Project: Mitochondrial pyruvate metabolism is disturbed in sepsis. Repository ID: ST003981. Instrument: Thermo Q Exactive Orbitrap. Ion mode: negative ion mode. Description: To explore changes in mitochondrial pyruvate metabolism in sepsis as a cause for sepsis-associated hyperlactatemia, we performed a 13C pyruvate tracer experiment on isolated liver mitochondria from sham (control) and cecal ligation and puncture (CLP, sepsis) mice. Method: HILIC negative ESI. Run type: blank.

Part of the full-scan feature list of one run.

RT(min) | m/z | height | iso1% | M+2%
31.58 | 369.274 | 5.4e6 | - | -
31.58 | 328.284 | 1.9e6 | - | -
31.58 | 503.348 | 1.1e6 | - | -
31.59 | 386.290 | 9.8e6 | - | -
31.60 | 402.311 | 4.4e6 | 42 | -
31.60 | 498.354 | 1.5e6 | - | -
31.61 | 326.268 | 1.5e7 | 21 | -
31.61 | 393.293 | 1.4e6 | - | -
31.61 | 426.332 | 1.1e6 | - | -
31.62 | 337.284 | 9.9e6 | - | -
31.62 | 430.364 | 3.9e6 | 26 | -
31.62 | 400.280 | 2.0e6 | - | -
31.62 | 370.278 | 1.3e6 | - | -
31.62 | 466.437 | 1.1e6 | - | -
31.63 | 362.232 | 1.3e6 | - | -
31.64 | 414.313 | 7.9e6 | - | -
31.64 | 387.293 | 2.3e6 | - | -
31.64 | 416.310 | 2.3e6 | - | -
31.64 | 412.306 | 1.3e6 | - | -
31.66 | 465.406 | 1.8e6 | - | -
31.66 | 424.342 | 7.5e6 | 26 | -
31.66 | 445.327 | 1.4e6 | - | -
31.67 | 378.336 | 2.3e7 | 27 | 3
31.67 | 393.293 | 1.4e6 | - | -
31.68 | 457.364 | 1.9e7 | 28 | 4
31.68 | 267.232 | 3.0e6 | - | -
31.69 | 528.474 | 3.4e6 | - | -
31.69 | 437.374 | 1.8e6 | 35 | -
31.69 | 525.427 | 1.6e6 | 34 | -
31.69 | 499.375 | 1.3e6 | - | -
31.70 | 469.364 | 1.5e7 | 27 | 4
31.70 | 540.401 | 1.9e6 | - | -
31.70 | 459.343 | 1.3e6 | - | -
31.71 | 466.390 | 1.3e6 | - | -
31.72 | 283.238 | 4.1e6 | - | -
31.72 | 388.305 | 2.0e6 | - | -
31.72 | 393.293 | 1.5e6 | - | -
31.73 | 438.342 | 1.3e6 | - | -
31.74 | 481.401 | 7.1e6 | 29 | -
31.74 | 354.311 | 2.7e6 | 23 | -
31.74 | 505.354 | 1.3e6 | - | -
31.74 | 415.336 | 1.2e6 | - | -
31.77 | 114.092 | 1.7e6 | - | -
31.78 | 414.332 | 4.7e6 | - | -
31.78 | 470.396 | 2.0e6 | - | -
31.78 | 238.217 | 1.8e6 | - | -
31.78 | 410.326 | 1.4e6 | - | -
31.79 | 695.311 | 6.7e6 | 39 | 9
31.79 | 500.406 | 1.5e6 | - | -
31.81 | 257.239 | 3.8e6 | - | -
31.81 | 413.289 | 1.5e6 | - | -
31.81 | 220.206 | 1.2e6 | - | -
31.82 | 431.340 | 3.0e6 | 23 | -
31.82 | 460.383 | 1.7e6 | - | -
31.82 | 427.317 | 1.6e6 | - | -
31.82 | 393.292 | 1.3e6 | - | -
31.83 | 509.360 | 2.4e6 | - | -
31.83 | 512.407 | 1.5e6 | - | -
31.84 | 435.335 | 2.3e6 | - | -
31.85 | 99.926 | 5.4e6 | - | -
31.85 | 131.944 | 4.0e6 | - | -
31.85 | 483.416 | 2.7e6 | 31 | -
31.85 | 256.227 | 1.2e6 | - | -
31.86 | 239.059 | 2.3e6 | - | -
31.86 | 413.373 | 2.2e6 | - | -
31.87 | 651.604 | 6.7e6 | 45 | 10
31.87 | 128.950 | 1.9e6 | - | -
31.87 | 463.353 | 1.3e6 | - | -
31.87 | 315.182 | 1.2e6 | - | -
31.88 | 891.527 | 2.3e6 | 64 | -
31.89 | 634.578 | 1.3e7 | 40 | 10
31.89 | 417.284 | 3.1e6 | - | -
31.89 | 583.542 | 1.3e6 | 37 | -
31.89 | 132.943 | 1.2e6 | - | -
31.90 | 653.583 | 5.6e6 | - | -
31.90 | 381.258 | 1.9e6 | - | -
31.90 | 435.295 | 1.3e6 | - | -
31.90 | 191.020 | 1.3e6 | - | -
31.91 | 337.234 | 3.0e6 | - | -
31.91 | 533.455 | 2.3e6 | - | -
31.91 | 288.229 | 1.3e6 | - | -
31.92 | 301.237 | 3.3e6 | 23 | -
31.92 | 447.343 | 2.4e6 | - | -
31.93 | 315.252 | 4.9e6 | 20 | -
31.93 | 665.583 | 4.3e6 | - | -
31.93 | 314.269 | 2.7e6 | 25 | -
31.93 | 655.600 | 2.1e6 | - | -
31.93 | 530.373 | 1.7e6 | 40 | -
31.94 | 100.934 | 2.0e7 | - | -
31.94 | 588.511 | 1.9e7 | - | -
31.94 | 116.929 | 1.1e7 | - | -
31.94 | 116.921 | 6.4e6 | - | -
31.94 | 611.537 | 5.4e6 | - | -
31.94 | 702.596 | 3.8e6 | 29 | -
31.94 | 654.587 | 2.5e6 | - | -
31.94 | 256.243 | 1.4e6 | - | -
31.94 | 559.308 | 1.1e6 | - | -
31.95 | 445.319 | 3.5e6 | 34 | 30
31.95 | 780.572 | 2.1e6 | 33 | -
31.95 | 398.290 | 1.9e6 | - | -
